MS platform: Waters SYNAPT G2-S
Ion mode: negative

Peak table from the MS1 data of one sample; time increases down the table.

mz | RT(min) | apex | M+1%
233.971 | 3.29 | 8.4e4 | -
385.083 | 3.29 | 6.1e4 | -
405.081 | 3.29 | 5.8e4 | -
186.077 | 3.29 | 3.0e4 | -
194.995 | 3.29 | 2.9e4 | -
676.220 | 3.33 | 1.7e5 | -
145.051 | 3.33 | 1.5e5 | -
362.091 | 3.33 | 1.3e5 | -
384.901 | 3.33 | 1.1e5 | -
292.102 | 3.33 | 9.6e4 | -
302.032 | 3.33 | 5.8e4 | -
395.063 | 3.36 | 3.7e5 | -
263.020 | 3.36 | 2.6e5 | -
423.058 | 3.36 | 2.2e5 | -
233.054 | 3.36 | 1.8e5 | -
278.074 | 3.36 | 1.2e5 | -
262.985 | 3.36 | 7.8e4 | -
195.061 | 3.36 | 4.8e4 | -
124.048 | 3.36 | 4.0e4 | -
192.965 | 3.39 | 1.2e5 | -
451.016 | 3.39 | 1.0e5 | -
398.861 | 3.39 | 7.6e4 | -
234.968 | 3.39 | 6.4e4 | -
547.017 | 3.39 | 5.6e4 | -
270.043 | 3.39 | 5.3e4 | -
328.806 | 3.39 | 4.4e4 | -
344.825 | 3.39 | 3.3e4 | -
246.855 | 3.39 | 3.1e4 | -
203.001 | 3.43 | 5.2e5 | 9
366.938 | 3.43 | 4.9e5 | -
516.970 | 3.43 | 2.4e5 | -
347.092 | 3.43 | 2.3e5 | -
503.004 | 3.43 | 2.1e5 | -
108.021 | 3.43 | 1.2e5 | -
518.966 | 3.43 | 9.4e4 | -
909.315 | 3.43 | 8.6e4 | -
386.084 | 3.43 | 7.4e4 | -
250.845 | 3.43 | 6.2e4 | -
481.048 | 3.43 | 5.5e4 | -
230.022 | 3.43 | 3.9e4 | -
171.011 | 3.43 | 3.6e4 | -
137.024 | 3.46 | 5.1e5 | 8
216.087 | 3.46 | 2.2e5 | -
531.942 | 3.46 | 1.7e5 | -
196.060 | 3.46 | 9.9e4 | -
651.898 | 3.46 | 5.8e4 | -
223.028 | 3.46 | 4.5e4 | -
262.007 | 3.50 | 3.0e5 | -
246.080 | 3.50 | 1.3e5 | -
433.971 | 3.50 | 1.2e5 | -
150.055 | 3.50 | 1.2e5 | -
217.093 | 3.50 | 7.5e4 | -
204.031 | 3.50 | 5.2e4 | -
260.036 | 3.50 | 5.0e4 | -
245.053 | 3.50 | 3.4e4 | -
137.060 | 3.54 | 5.4e5 | 10
343.066 | 3.54 | 4.3e5 | -
279.051 | 3.54 | 2.8e5 | -
373.033 | 3.54 | 1.4e5 | -
396.056 | 3.54 | 9.6e4 | -
214.107 | 3.54 | 8.2e4 | -
216.032 | 3.54 | 6.2e4 | -
217.140 | 3.57 | 4.0e5 | -
240.050 | 3.57 | 3.7e5 | 14
500.011 | 3.57 | 1.8e5 | -
217.057 | 3.57 | 1.4e5 | -
200.092 | 3.57 | 1.1e5 | -
204.069 | 3.57 | 6.1e4 | -
480.060 | 3.57 | 4.5e4 | -
439.087 | 3.61 | 3.5e5 | -
443.045 | 3.61 | 7.8e4 | -
209.046 | 3.61 | 6.3e4 | -
228.087 | 3.61 | 5.9e4 | -
178.984 | 3.61 | 5.3e4 | -
421.044 | 3.64 | 5.5e5 | -
243.134 | 3.64 | 5.1e5 | -
219.051 | 3.64 | 1.5e5 | -
696.161 | 3.64 | 1.3e5 | -
331.097 | 3.64 | 1.3e5 | -
476.954 | 3.64 | 1.3e5 | -
191.987 | 3.64 | 6.5e4 | -
193.034 | 3.64 | 4.9e4 | -
264.090 | 3.68 | 4.4e5 | -
203.998 | 3.68 | 3.0e5 | -
256.027 | 3.68 | 2.9e5 | -
177.999 | 3.68 | 1.6e5 | -
229.004 | 3.68 | 1.5e5 | -
325.005 | 3.68 | 9.6e4 | -
124.044 | 3.68 | 6.6e4 | -
539.102 | 3.71 | 2.1e5 | -
276.994 | 3.71 | 1.8e5 | -
352.944 | 3.71 | 1.5e5 | -
163.039 | 3.71 | 1.3e5 | -
135.044 | 3.71 | 9.4e4 | -
234.968 | 3.71 | 5.7e4 | -
176.921 | 3.71 | 5.4e4 | -
215.101 | 3.71 | 3.8e4 | -
371.094 | 3.74 | 4.9e5 | -
354.048 | 3.74 | 4.1e5 | -
291.016 | 3.74 | 3.5e5 | -
107.050 | 3.74 | 3.2e5 | -
262.985 | 3.74 | 1.7e5 | -
249.991 | 3.74 | 1.0e5 | -
324.999 | 3.74 | 8.6e4 | -
355.061 | 3.74 | 7.9e4 | -
612.058 | 3.78 | 3.3e5 | -
307.100 | 3.78 | 2.9e5 | -
636.879 | 3.78 | 1.2e5 | -
218.886 | 3.78 | 6.4e4 | -
195.071 | 3.81 | 2.3e5 | -
426.975 | 3.85 | 5.3e5 | -
322.095 | 3.85 | 1.9e5 | -
349.109 | 3.85 | 1.3e5 | -
302.133 | 3.85 | 1.1e5 | -
339.087 | 3.85 | 6.1e4 | -
124.007 | 3.85 | 5.9e4 | -
274.037 | 3.89 | 4.7e5 | -
442.961 | 3.89 | 3.2e5 | -
192.961 | 3.89 | 7.2e4 | -
262.010 | 3.92 | 3.4e5 | -
368.966 | 3.92 | 3.4e5 | -
202.107 | 3.92 | 2.9e5 | -
216.906 | 3.92 | 1.9e5 | -
331.907 | 3.92 | 1.8e5 | -
421.074 | 3.92 | 1.8e5 | -
540.897 | 3.92 | 5.9e4 | -
471.057 | 3.92 | 4.7e4 | -
165.020 | 3.92 | 4.0e4 | -
202.017 | 3.96 | 3.7e5 | -
292.938 | 3.96 | 2.9e5 | -
355.915 | 3.96 | 2.1e5 | -
264.086 | 3.96 | 1.9e5 | -
176.032 | 3.96 | 1.0e5 | -
489.049 | 3.96 | 6.9e4 | -
498.874 | 3.96 | 5.4e4 | -
428.969 | 3.99 | 8.9e4 | -
227.100 | 3.99 | 6.4e4 | -
277.000 | 4.03 | 3.7e5 | -
278.029 | 4.03 | 2.1e5 | -
278.066 | 4.03 | 2.1e5 | -
189.075 | 4.03 | 1.9e5 | -
413.009 | 4.03 | 1.4e5 | -
306.996 | 4.03 | 1.3e5 | -
114.091 | 4.03 | 1.1e5 | -
522.091 | 4.03 | 7.0e4 | -
526.109 | 4.03 | 6.3e4 | -
254.979 | 4.06 | 2.3e5 | -
121.029 | 4.06 | 1.9e5 | -
310.988 | 4.06 | 1.6e5 | -
518.055 | 4.06 | 1.4e5 | -
496.879 | 4.06 | 1.3e5 | -
248.842 | 4.06 | 8.8e4 | -
215.996 | 4.06 | 8.8e4 | -
233.995 | 4.09 | 3.8e5 | -
516.977 | 4.09 | 3.1e5 | -
231.122 | 4.09 | 2.6e5 | -
190.052 | 4.09 | 1.6e5 | -
614.940 | 4.09 | 1.5e5 | -
444.008 | 4.09 | 1.5e5 | -
179.881 | 4.09 | 9.7e4 | -
176.922 | 4.09 | 9.7e4 | -
387.056 | 4.13 | 4.4e5 | -
294.099 | 4.13 | 2.1e5 | -
652.110 | 4.13 | 1.1e5 | -
325.001 | 4.13 | 1.1e5 | -
437.031 | 4.16 | 2.6e5 | -
382.879 | 4.16 | 1.8e5 | -
556.878 | 4.16 | 9.6e4 | -
439.058 | 4.16 | 8.8e4 | -
393.006 | 4.16 | 6.0e4 | -
443.085 | 4.19 | 3.4e5 | -
200.984 | 4.19 | 2.7e5 | -
391.111 | 4.19 | 1.7e5 | -
441.072 | 4.19 | 9.6e4 | -
215.000 | 4.19 | 9.3e4 | -
259.989 | 4.19 | 8.8e4 | -
469.045 | 4.24 | 1.7e5 | -
646.952 | 4.24 | 1.0e5 | -
324.873 | 4.24 | 8.1e4 | -
172.940 | 4.24 | 5.3e4 | -
206.977 | 4.27 | 3.2e5 | -
264.089 | 4.27 | 3.1e5 | -
241.978 | 4.27 | 2.8e5 | -
382.950 | 4.27 | 1.8e5 | -
516.002 | 4.27 | 1.3e5 | -
122.036 | 4.27 | 1.1e5 | -
327.062 | 4.27 | 7.2e4 | -
546.993 | 4.31 | 3.8e5 | -
361.104 | 4.31 | 3.7e5 | -
264.007 | 4.31 | 3.1e5 | -
314.034 | 4.31 | 2.7e5 | -
412.888 | 4.31 | 1.3e5 | -
218.020 | 4.31 | 1.0e5 | -
471.055 | 4.31 | 6.0e4 | -
234.079 | 4.34 | 4.8e5 | -
366.099 | 4.34 | 1.4e5 | -
324.112 | 4.34 | 1.2e5 | -
510.855 | 4.34 | 7.2e4 | -
430.228 | 4.38 | 3.9e5 | -
243.989 | 4.38 | 2.9e5 | -
